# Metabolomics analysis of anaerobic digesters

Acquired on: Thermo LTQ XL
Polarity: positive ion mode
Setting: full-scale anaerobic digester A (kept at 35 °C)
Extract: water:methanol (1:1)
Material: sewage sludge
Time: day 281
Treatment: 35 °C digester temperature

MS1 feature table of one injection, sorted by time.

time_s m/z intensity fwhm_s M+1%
1377 164.106 6.4e4 8 -
1377 61.047 1.1e4 8 -
1379 328.321 7.7e3 25 -
1380 178.125 1.9e4 26 -
1380 151.096 1.0e4 51 -
1381 164.119 2.0e4 7 -
1381 164.140 1.1e4 9 -
1381 507.329 9.5e3 22 -
1381 526.430 8.1e3 9 -
1385 165.109 2.3e5 5 -
1385 547.403 1.4e4 9 -
1385 288.118 1.3e4 5 -
1385 155.154 9.0e3 25 -
1385 131.162 8.5e3 7 -
1387 81.988 1.6e4 5 -
1387 399.999 7.4e3 27 -
1388 105.042 9.2e3 7 -
1390 165.109 2.3e5 5 -
1390 247.210 9.1e3 12 -
1390 217.104 8.1e3 15 -
1390 204.141 7.5e3 19 -
1391 164.106 6.1e4 13 -
1391 326.067 1.0e4 47 -
1392 123.091 3.1e5 5 -
1392 326.068 8.9e3 16 -
1392 356.352 8.2e3 20 -
1393 64.015 2.2e5 32 -
1393 146.093 2.0e4 5 -
1393 81.044 1.2e4 21 -
1393 56.049 1.2e4 21 -
1393 146.099 1.2e4 36 -
1393 286.107 1.1e4 6 -
1393 165.115 9.8e3 23 -
1393 138.938 9.1e3 19 -
1393 391.224 7.6e3 23 -
1394 325.072 1.5e4 15 -
1394 59.047 7.6e3 89 -
1395 60.044 3.5e5 5 -
1395 165.109 2.2e5 4 -
1395 182.031 7.4e3 18 -
1396 391.284 1.0e4 34 -
1396 263.178 9.5e3 60 -
1396 164.122 8.0e3 19 -
1397 60.044 3.8e5 12 -
1397 166.106 1.3e5 35 -
1397 114.892 1.5e4 15 -
1397 286.122 1.1e4 18 -
1398 394.352 8.1e3 6 -
1400 192.141 2.9e4 7 -
1401 151.096 8.9e3 9 -
1401 326.065 8.0e3 10 -
1402 60.044 3.8e5 5 -
1402 118.086 1.1e5 31 -
1402 164.105 3.2e4 8 -
1402 114.091 1.6e4 45 -
1402 358.368 1.4e4 21 -
1403 286.121 1.3e4 10 -
1405 123.091 3.5e5 22 -
1405 165.109 2.1e5 25 -
1405 112.895 2.9e4 15 -
1405 120.966 1.8e4 34 -
1405 96.921 1.1e4 74 -
1406 268.097 1.3e4 20 -
1406 419.276 1.1e4 57 -
1408 114.091 1.3e4 25 -
1408 263.178 1.2e4 19 -
1408 105.042 1.1e4 27 -
1408 151.096 8.3e3 7 -
1409 287.116 7.4e4 9 10
1411 81.988 2.0e4 32 -
1411 104.992 1.1e4 37 -
1412 611.355 1.0e4 15 -
1413 64.015 2.0e5 7 -
1413 325.073 1.5e4 12 -
1413 218.033 7.5e3 18 -
1414 82.052 7.8e3 39 -
1415 164.107 4.8e4 7 -
1415 164.117 1.2e4 8 -
1416 164.080 1.1e4 33 -
1417 155.087 1.7e4 51 -
1417 222.163 1.5e4 36 -
1417 281.189 9.2e3 12 -
1417 286.123 8.4e3 8 -
1417 204.141 7.5e3 26 -
1418 146.094 1.5e4 12 -
1418 286.106 1.2e4 34 -
1418 326.068 9.1e3 11 -
1418 455.350 7.5e3 6 -
1418 164.122 1.0e4 23 -
1421 287.116 7.4e4 17 -
1421 95.060 9.7e3 27 -
1421 151.096 7.8e3 18 -
1422 123.091 2.5e5 8 -
1422 64.015 1.8e5 8 -
1422 118.086 1.2e5 37 -
1422 166.106 1.0e5 52 -
1422 178.125 1.9e4 8 -
1424 164.103 1.6e4 10 -
1425 382.028 9.1e3 19 -
1426 60.044 3.9e5 12 -
1426 164.106 5.1e4 6 -
1426 120.966 1.2e4 15 -
1426 164.140 9.8e3 33 -
1426 79.990 8.3e3 16 -
1426 449.216 7.7e3 50 -
1427 463.302 1.0e4 24 -
1427 328.321 9.4e3 19 -
1428 60.044 3.8e5 9 -
1428 435.252 9.3e3 5 -
1428 394.353 1.4e4 28 -
1430 79.029 7.5e3 10 -
1431 165.109 1.7e5 6 -
1433 287.117 6.6e4 23 -
1435 164.107 5.0e4 12 -
1435 81.988 1.6e4 20 -
1435 400.000 1.1e4 10 -
1435 124.095 1.1e4 28 -
1436 325.073 1.6e4 5 -
1436 155.154 8.6e3 24 -
1437 64.015 1.6e5 5 -
1437 117.113 1.3e5 79 -
1438 165.109 1.5e5 6 -
1438 286.107 1.2e4 30 -
1439 114.091 1.6e4 26 -
1440 112.896 2.1e4 5 -
1440 356.352 7.4e3 61 -
1443 64.015 1.8e5 5 -
1444 165.109 1.3e5 4 -
1444 120.966 1.1e4 9 -
1444 406.202 1.1e4 40 -
1446 123.091 2.5e5 5 -
1447 64.015 1.9e5 24 -
1448 165.109 1.4e5 4 9
1448 146.094 1.2e4 9 -
1448 67.029 9.7e3 18 -
1448 83.060 1.2e4 7 -
1448 415.324 8.3e3 22 -
1451 547.403 8.3e3 53 -
1452 281.189 8.0e3 41 -
1454 123.091 2.3e5 6 4
1454 165.109 1.3e5 14 3
1454 81.044 1.1e4 23 -
1455 81.988 1.7e4 9 -
1455 326.068 8.2e3 7 -
1456 164.106 3.2e4 9 -
1456 95.060 7.9e3 17 -
1457 286.106 7.5e3 13 -
1458 325.073 1.2e4 21 -
1458 56.049 9.0e3 9 -
1459 164.106 2.3e4 6 -
1459 247.209 7.7e3 6 -
1459 164.080 7.6e3 22 -
1460 120.966 1.2e4 17 -
1461 81.988 1.7e4 10 -
1461 286.108 1.1e4 7 -
1463 79.989 3.8e5 7 -
1463 117.113 1.1e5 39 -
1467 164.107 3.7e4 6 -
1467 286.121 9.6e3 30 -
1471 95.024 7.6e3 13 -
1473 146.094 8.3e3 8 -
1474 79.989 3.9e5 5 2
1474 64.015 1.6e5 6 -
1476 123.091 2.0e5 16 -
1476 164.106 3.0e4 4 -
1476 81.044 9.8e3 14 -
1478 79.989 3.8e5 3 -
1480 79.989 3.9e5 5 -
1480 101.071 9.0e4 27 -
1483 60.044 3.7e5 6 -
1484 81.044 9.5e3 13 -
1497 64.015 2.1e5 5 -
